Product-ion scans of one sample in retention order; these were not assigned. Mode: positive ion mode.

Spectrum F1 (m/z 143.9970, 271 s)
{"msms": [[84.9563, 31], [99.0460, 30], [102.9663, 26], [104.0059, 20], [116.0023, 26], [121.9703, 39], [122.0184, 34], [125.9881, 100]]}

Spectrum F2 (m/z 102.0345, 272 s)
{"msms": [[79.0182, 77], [82.8829, 5], [84.9566, 11], [88.0228, 100], [90.0285, 3], [97.0270, 50], [100.0299, 5], [100.0637, 7]]}

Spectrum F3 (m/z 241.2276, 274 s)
{"msms": [[98.9904, 15], [111.1145, 24], [119.9604, 31], [123.0813, 30], [140.0697, 26], [141.1282, 42], [149.9782, 23], [154.9196, 25], [161.0771, 30], [168.0163, 24], [172.0997, 17], [178.9958, 18], [185.0875, 16], [186.2226, 34], [188.9183, 36], [194.9447, 14], [219.1129, 14], [223.1158, 14], [228.0218, 18], [232.8870, 17], [235.7631, 21], [241.2280, 100]]}

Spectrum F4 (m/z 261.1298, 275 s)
{"msms": [[143.9923, 25], [148.1240, 23], [155.9957, 3], [159.0349, 27], [162.0098, 34], [166.9050, 22], [178.1538, 31], [178.9242, 21], [178.9960, 13], [179.1024, 18], [202.9707, 23], [216.9964, 29], [217.0667, 6], [220.9623, 21], [222.0423, 28], [225.9702, 34], [238.0357, 27], [243.9939, 30], [246.8844, 21], [249.9334, 37], [251.9206, 9], [261.1308, 100]]}

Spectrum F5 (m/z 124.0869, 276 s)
{"msms": [[93.0260, 15], [115.0469, 20], [124.0857, 100]]}

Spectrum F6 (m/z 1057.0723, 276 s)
{"msms": [[136.0745, 46], [398.8884, 22], [422.9216, 19], [454.3331, 23], [542.9024, 27], [586.8583, 30], [608.3739, 30], [634.5316, 25], [646.6486, 19], [740.1234, 29], [765.0041, 29], [807.5480, 19], [833.6028, 22], [835.3143, 22], [847.0139, 30], [898.5074, 23], [921.7188, 24], [943.9929, 100], [944.9763, 45], [945.7458, 35], [951.8270, 30], [993.3045, 24]]}

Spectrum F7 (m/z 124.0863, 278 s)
{"msms": [[97.9880, 16], [99.0378, 22], [101.0383, 13], [112.0279, 9], [113.0339, 22], [117.8940, 7], [124.0866, 100]]}

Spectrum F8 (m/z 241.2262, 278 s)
{"msms": [[89.0593, 31], [100.1051, 35], [100.9724, 34], [115.9505, 38], [139.0737, 40], [140.9982, 41], [153.0961, 41], [160.9887, 50], [179.0036, 47], [180.1706, 46], [181.0791, 28], [182.0676, 26], [183.1331, 38], [197.9765, 31], [202.0247, 24], [205.2226, 4], [210.0672, 35], [238.2666, 27], [241.2245, 100]]}

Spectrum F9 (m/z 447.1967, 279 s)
{"msms": [[113.1270, 28], [133.0631, 100], [134.0717, 40], [156.8957, 48], [186.9966, 30], [252.1349, 29], [267.0512, 28], [279.1147, 34], [297.1391, 37], [313.1357, 28], [316.1757, 41], [325.0970, 30], [328.9439, 32], [329.8280, 26], [335.2372, 26], [345.0085, 32], [376.8573, 28], [385.9936, 38], [406.9493, 37], [422.2510, 26], [444.9987, 30], [445.3133, 36]]}

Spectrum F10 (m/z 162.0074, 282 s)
{"msms": [[97.9921, 34], [101.9499, 35], [116.0686, 36], [132.0170, 26], [138.0560, 11], [139.9836, 100], [141.0907, 55], [144.0020, 28], [144.9951, 30], [145.1220, 33], [162.0052, 38]]}

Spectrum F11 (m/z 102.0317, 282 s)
{"msms": [[79.0159, 38], [82.0199, 18], [88.0235, 100], [88.0977, 4], [93.8852, 5], [97.0284, 44], [100.0199, 19], [100.0358, 14]]}

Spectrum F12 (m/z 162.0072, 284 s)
{"msms": [[84.9612, 40], [105.0325, 28], [115.9638, 29], [116.0881, 24], [124.0519, 38], [125.9570, 4], [125.9837, 52], [127.0213, 20], [127.9777, 30], [134.1318, 51], [139.9796, 100], [140.1831, 24], [143.9975, 33], [144.9929, 34], [149.9811, 39]]}

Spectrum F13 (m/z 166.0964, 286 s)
{"msms": [[84.9584, 64], [86.0384, 6], [102.9703, 25], [124.0883, 51], [125.0926, 30], [125.9886, 35], [126.0729, 28], [128.9940, 3], [139.9829, 17], [141.0246, 19], [143.9974, 30], [144.0653, 29], [144.0868, 37], [149.9615, 24], [162.0110, 33], [166.0956, 100]]}

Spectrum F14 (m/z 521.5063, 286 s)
{"msms": [[170.0276, 54], [210.2205, 56], [249.0072, 44], [257.9841, 58], [268.9624, 50], [285.1128, 32], [326.1704, 57], [329.9732, 37], [340.8747, 49], [346.9323, 30], [370.7426, 61], [398.8214, 39], [419.0673, 36], [433.9343, 47], [451.4819, 62], [462.8446, 37], [464.8357, 41], [494.2948, 31], [498.4967, 100], [498.5083, 61], [507.5062, 39], [507.9894, 66]]}

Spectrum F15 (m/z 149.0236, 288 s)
{"msms": [[90.1191, 39], [90.9685, 30], [121.0279, 48], [149.0214, 100]]}

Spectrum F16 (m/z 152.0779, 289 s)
{"msms": [[93.9393, 44], [94.0665, 55], [105.0324, 37], [111.0519, 42], [112.1188, 33], [112.9921, 39], [113.0153, 38], [114.9747, 5], [117.0433, 55], [121.0564, 55], [129.0618, 67], [138.0234, 100], [146.0241, 26], [150.0785, 31]]}

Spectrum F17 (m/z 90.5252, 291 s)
{"msms": [[79.0182, 22], [79.0425, 16], [88.0213, 100]]}

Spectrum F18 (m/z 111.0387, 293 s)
{"msms": [[82.0203, 44], [88.0029, 69], [88.0243, 39], [96.0109, 63], [97.0283, 100], [99.0115, 50], [99.0246, 80], [99.9726, 32], [106.0316, 54]]}

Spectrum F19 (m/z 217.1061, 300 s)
{"msms": [[92.0069, 19], [97.0988, 17], [101.9480, 17], [111.8874, 2], [133.9683, 16], [151.9770, 19], [154.9399, 15], [158.1038, 30], [158.1563, 14], [181.0076, 13], [194.0026, 16], [198.9912, 23], [208.0557, 4], [217.1056, 100]]}

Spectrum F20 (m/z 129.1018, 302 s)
{"msms": [[93.2719, 8], [118.0414, 100]]}

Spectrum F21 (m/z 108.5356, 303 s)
{"msms": [[82.0147, 79], [96.0072, 93], [98.0101, 100], [100.0082, 30], [102.9120, 54]]}

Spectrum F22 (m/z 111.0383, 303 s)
{"msms": [[87.0040, 20], [88.0216, 81], [97.0279, 100], [97.8901, 26], [99.0137, 92], [99.1056, 24], [100.0313, 58], [101.1108, 23]]}

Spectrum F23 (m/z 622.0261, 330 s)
{"msms": [[177.2267, 33], [196.1048, 36], [211.0722, 34], [218.8607, 50], [254.0971, 34], [280.1133, 35], [294.9388, 39], [329.9666, 41], [337.1086, 41], [349.1176, 50], [380.9185, 34], [405.1362, 37], [415.9644, 34], [448.3074, 34], [475.9831, 55], [508.1516, 36], [540.0118, 51], [548.7475, 35], [562.2238, 35], [595.4113, 34], [606.3523, 55], [622.0292, 100]]}

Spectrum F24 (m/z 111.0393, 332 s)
{"msms": [[78.9962, 48], [79.0172, 35], [82.0254, 31], [85.9426, 28], [87.0032, 54], [88.0206, 100], [88.0660, 13], [90.0096, 18], [90.9173, 33], [97.0283, 69], [99.0099, 35], [99.0618, 6], [100.0279, 26], [107.0243, 33], [109.0205, 28]]}

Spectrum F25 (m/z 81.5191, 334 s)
{"msms": [[79.0181, 100]]}

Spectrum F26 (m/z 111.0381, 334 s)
{"msms": [[79.0157, 100], [87.0168, 29], [88.0232, 100], [92.1212, 83], [97.0066, 79], [97.0265, 83], [99.0139, 81], [109.0246, 83]]}

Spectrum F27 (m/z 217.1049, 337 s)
{"msms": [[103.0546, 3], [104.0744, 29], [135.9656, 30], [141.1232, 35], [156.9527, 23], [172.0915, 34], [175.1698, 3], [195.0526, 18], [213.9518, 26], [217.1041, 100]]}

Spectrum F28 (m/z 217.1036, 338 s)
{"msms": [[82.0196, 2], [82.0503, 2], [93.0948, 2], [95.0831, 16], [158.9492, 18], [161.9992, 23], [162.1485, 8], [172.1020, 21], [176.1184, 20], [181.9843, 19], [192.9923, 17], [194.8917, 2], [194.9444, 23], [194.9888, 24], [217.1045, 100]]}

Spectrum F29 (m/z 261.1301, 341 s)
{"msms": [[115.9974, 33], [122.1497, 25], [144.9944, 22], [159.1145, 26], [161.9762, 30], [162.0066, 30], [162.1205, 12], [163.0027, 24], [182.0244, 38], [184.1011, 26], [200.0348, 26], [203.0294, 28], [216.9604, 34], [218.0189, 31], [218.1422, 35], [220.0049, 14], [220.9969, 8], [221.0413, 23], [238.0391, 26], [243.8377, 43], [259.1146, 32], [261.1326, 100]]}

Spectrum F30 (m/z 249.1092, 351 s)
{"msms": [[105.0324, 35], [109.0995, 51], [136.0730, 100], [136.0961, 58], [137.0814, 67], [150.9371, 27], [163.0949, 17], [177.1286, 49], [191.0206, 32], [198.9604, 23], [204.1482, 21], [208.0241, 34], [227.0627, 32], [245.1012, 38]]}

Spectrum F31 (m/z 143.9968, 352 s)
{"msms": [[84.0747, 30], [84.9585, 100], [97.9903, 53], [103.0713, 47], [103.9513, 30], [121.9667, 51]]}

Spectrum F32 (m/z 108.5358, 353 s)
{"msms": [[79.0176, 21], [97.0303, 75], [98.0160, 100], [99.0106, 65]]}

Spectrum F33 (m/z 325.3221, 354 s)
{"msms": [[97.1029, 28], [111.1192, 21], [114.0897, 16], [133.0841, 18], [167.1985, 19], [183.0976, 19], [202.8468, 17], [204.9562, 22], [212.0899, 22], [227.2190, 21], [253.2834, 17], [264.1590, 22], [266.9453, 16], [271.1030, 21], [285.0934, 27], [289.1800, 16], [308.2346, 18], [308.3044, 20], [308.9646, 18], [309.2862, 19], [323.3077, 22], [325.3234, 100]]}

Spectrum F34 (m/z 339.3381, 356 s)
{"msms": [[95.0837, 51], [124.0388, 66], [156.1849, 55], [169.0338, 38], [195.0066, 51], [195.1760, 64], [232.9243, 51], [241.0501, 35], [244.9147, 51], [252.0728, 37], [257.1359, 48], [265.1096, 33], [269.2727, 35], [284.9556, 50], [297.2892, 40], [320.3338, 40], [321.0673, 47], [321.2632, 75], [321.3238, 44], [337.1053, 48], [337.3167, 45], [339.3345, 100]]}

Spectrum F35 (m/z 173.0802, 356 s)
{"msms": [[108.9148, 71], [114.0911, 100], [115.0942, 57], [119.0827, 31], [131.0641, 45], [149.9374, 17], [153.9665, 35], [154.9376, 55], [155.1108, 65], [159.1080, 72], [170.0071, 57]]}

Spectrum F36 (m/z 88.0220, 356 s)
{"msms": [[79.5257, 67], [81.8887, 100], [88.0214, 62]]}

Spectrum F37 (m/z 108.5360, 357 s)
{"msms": [[89.5049, 48], [97.3910, 34], [97.6679, 15], [97.7799, 7], [98.5116, 100], [98.7792, 17]]}

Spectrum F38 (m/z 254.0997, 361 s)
{"msms": [[98.9829, 61], [98.9968, 12], [109.1038, 11], [152.9765, 26], [155.0342, 53], [157.1206, 39], [158.0216, 29], [163.1486, 51], [170.9834, 40], [171.0302, 79], [171.9884, 34], [172.0985, 100], [173.1035, 44], [208.0704, 40], [209.8407, 5], [210.2499, 31], [213.0194, 78], [214.9460, 58], [216.0025, 5], [219.1228, 19], [235.1509, 40], [252.1456, 14]]}

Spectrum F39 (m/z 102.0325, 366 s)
{"msms": [[79.0167, 28], [84.9600, 18], [88.0212, 100], [97.0303, 79]]}

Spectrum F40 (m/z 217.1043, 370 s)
{"msms": [[76.0899, 3], [84.9647, 24], [90.9779, 20], [105.0322, 22], [114.0638, 31], [134.0118, 23], [151.9792, 22], [176.9669, 29], [194.9810, 7], [195.0449, 25], [198.1531, 24], [200.0777, 19], [217.1029, 100]]}

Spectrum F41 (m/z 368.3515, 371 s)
{"msms": [[97.0986, 13], [139.1512, 19], [142.1600, 16], [172.1031, 21], [185.1580, 16], [193.1529, 16], [235.0433, 13], [239.1270, 11], [240.9567, 12], [241.2222, 13], [247.1749, 20], [252.9882, 13], [254.0941, 16], [255.0764, 13], [290.9056, 13], [296.9112, 12], [309.2464, 15], [313.9068, 15], [327.2013, 12], [350.3024, 13], [350.3463, 15], [368.3493, 100]]}

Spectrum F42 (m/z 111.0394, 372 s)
{"msms": [[79.0179, 79], [87.0037, 67], [88.0220, 65], [89.0425, 15], [89.0781, 24], [96.0143, 100], [97.0278, 73], [97.9881, 48], [99.0142, 88], [100.0118, 58], [106.0139, 85]]}

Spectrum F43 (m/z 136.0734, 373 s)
{"msms": [[76.9248, 31], [114.8382, 54], [117.9808, 35], [136.0761, 100]]}

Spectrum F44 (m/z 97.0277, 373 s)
{"msms": [[91.2703, 100]]}

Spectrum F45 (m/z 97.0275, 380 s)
{"msms": [[88.2080, 7], [92.2646, 100]]}

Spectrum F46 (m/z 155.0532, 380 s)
{"msms": [[116.9724, 7], [133.0495, 96], [153.0526, 100], [155.0517, 78]]}

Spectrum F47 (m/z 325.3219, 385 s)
{"msms": [[85.0986, 24], [136.0728, 31], [144.9879, 29], [185.0798, 30], [194.1603, 34], [204.0855, 36], [217.0581, 37], [221.2226, 37], [239.2534, 31], [254.9339, 41], [266.0358, 32], [274.9195, 33], [275.1569, 38], [281.8591, 52], [282.3165, 26], [285.2740, 31], [286.1309, 34], [293.0939, 29], [294.1569, 29], [295.1432, 40], [304.2986, 27], [325.3200, 100]]}

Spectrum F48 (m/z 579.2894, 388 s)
{"msms": [[156.0449, 8], [212.0832, 5], [244.8979, 5], [257.1505, 5], [258.8462, 4], [270.2607, 4], [297.1059, 5], [301.0634, 5], [301.1404, 100], [301.1845, 5], [302.1463, 23], [302.9880, 4], [303.1527, 11], [303.2407, 5], [321.2437, 5], [451.2101, 6], [494.9077, 6], [521.1246, 4], [537.1630, 5], [541.2072, 4], [559.3723, 5], [560.4308, 4]]}

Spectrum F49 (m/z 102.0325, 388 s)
{"msms": [[79.0140, 27], [88.0235, 100], [97.0235, 25], [99.0001, 28], [100.0275, 23]]}

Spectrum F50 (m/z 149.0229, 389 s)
{"msms": [[82.9406, 19], [121.0253, 18], [132.0029, 21], [133.9517, 15], [149.0209, 100]]}

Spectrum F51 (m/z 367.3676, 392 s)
{"msms": [[101.0705, 50], [107.9683, 44], [138.0372, 59], [140.9985, 54], [154.9569, 48], [212.1475, 52], [237.1085, 52], [255.0988, 43], [281.0783, 44], [293.1652, 50], [295.0917, 67], [297.8817, 42], [301.1470, 39], [313.6816, 85], [324.3164, 48], [345.2048, 45], [345.8811, 47], [350.2990, 45], [350.3436, 53], [365.1248, 54], [365.1552, 45], [367.3699, 100]]}

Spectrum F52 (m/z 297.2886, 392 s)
{"msms": [[139.1490, 60], [144.9088, 45], [162.0123, 31], [163.0007, 50], [167.0309, 30], [172.0895, 42], [183.1400, 35], [195.0116, 33], [215.0269, 20], [231.0191, 33], [237.2156, 37], [239.2409, 51], [246.0074, 36], [256.2656, 30], [257.9615, 38], [261.2611, 33], [263.1541, 52], [278.2257, 41], [279.2232, 51], [281.3217, 22], [282.1960, 39], [297.2860, 100]]}

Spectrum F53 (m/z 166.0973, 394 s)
{"msms": [[84.9589, 11], [107.0633, 13], [124.0866, 74], [125.0935, 14], [125.9857, 12], [126.0795, 13], [126.9920, 11], [142.9624, 10], [143.9936, 4], [149.1056, 10], [166.0959, 100]]}

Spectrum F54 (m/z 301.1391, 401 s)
{"msms": [[109.0993, 25], [123.1169, 29], [155.0511, 7], [173.1318, 9], [177.1098, 15], [187.1465, 24], [189.0799, 12], [193.1228, 22], [203.0643, 19], [241.1731, 30], [243.2090, 23], [255.2324, 19], [257.0046, 18], [260.3205, 7], [270.1276, 15], [282.9181, 11], [283.1757, 32], [283.2693, 21], [285.2336, 22], [299.2560, 18], [301.1411, 100]]}

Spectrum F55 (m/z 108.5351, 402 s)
{"msms": [[96.0085, 61], [105.5260, 100]]}

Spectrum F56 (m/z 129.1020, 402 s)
{"msms": [[87.0539, 33], [129.1020, 100]]}

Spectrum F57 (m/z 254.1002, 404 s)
{"msms": [[77.0695, 16], [87.0470, 35], [126.1331, 18], [135.9707, 27], [153.0940, 26], [158.0235, 20], [172.0962, 100], [173.1186, 27], [186.1306, 21], [192.0080, 21], [193.0812, 16], [193.7725, 19], [194.9949, 17], [196.8567, 17], [211.1351, 29], [212.1590, 21], [213.9583, 32], [214.1212, 29], [219.0955, 21], [224.1448, 17], [242.1279, 23], [254.1018, 33]]}

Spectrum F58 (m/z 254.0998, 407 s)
{"msms": [[127.1065, 17], [151.0983, 20], [152.0334, 25], [158.0863, 4], [172.0977, 65], [172.8992, 2], [174.2272, 24], [186.1065, 7], [194.0829, 20], [199.1913, 18], [210.2264, 14], [210.8524, 8], [213.0755, 20], [214.0284, 13], [232.9301, 21], [235.0347, 12], [237.1088, 19], [239.1413, 16], [240.8894, 2], [254.1004, 100]]}

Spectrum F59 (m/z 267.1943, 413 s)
{"msms": [[154.0551, 45], [155.0493, 52], [172.1010, 44], [185.1259, 20], [186.1208, 63], [194.1272, 49], [208.9829, 45], [212.1391, 66], [220.0267, 38], [221.1488, 100], [247.9950, 5], [249.1454, 28], [254.1348, 59], [267.1921, 79]]}

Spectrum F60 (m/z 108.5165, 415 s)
{"msms": [[88.0194, 100], [98.0099, 69], [105.9186, 9]]}

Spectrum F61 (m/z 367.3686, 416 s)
{"msms": [[84.9593, 42], [127.1714, 73], [165.9203, 71], [167.9805, 60], [172.8547, 38], [184.1694, 47], [187.9880, 100], [195.1257, 43], [205.1948, 55], [237.2220, 60], [240.2016, 52], [247.2566, 40], [254.1005, 56], [287.8521, 43], [292.2675, 42], [303.8688, 60], [308.7542, 48], [309.2015, 47], [337.2833, 52], [349.1801, 70], [350.3375, 45], [365.3760, 49]]}

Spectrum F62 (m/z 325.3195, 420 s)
{"msms": [[95.0930, 43], [112.0491, 27], [124.0339, 28], [141.1708, 42], [205.0008, 33], [205.1118, 29], [207.9978, 21], [212.0807, 32], [253.2285, 16], [261.2126, 18], [265.2530, 18], [282.3072, 28], [303.1512, 17], [303.2031, 7], [323.2393, 22], [323.3044, 25], [325.3202, 100]]}

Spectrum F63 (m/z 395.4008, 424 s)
{"msms": [[80.9448, 34], [101.1084, 31], [124.0384, 54], [125.0257, 40], [142.9457, 33], [177.1308, 43], [212.0721, 32], [214.1124, 32], [246.9624, 45], [255.2512, 65], [304.1907, 33], [327.2086, 34], [350.3323, 46], [352.3297, 31], [354.3254, 36], [373.2461, 31], [376.3098, 33], [378.3374, 33], [378.4070, 34], [393.1161, 39], [393.3881, 42], [395.3997, 100]]}

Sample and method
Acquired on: maXis
Run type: blank
Method: C18 reversed-phase, positive mode, maXis
Study: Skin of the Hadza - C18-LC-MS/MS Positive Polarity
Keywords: food, honey, plants, environment
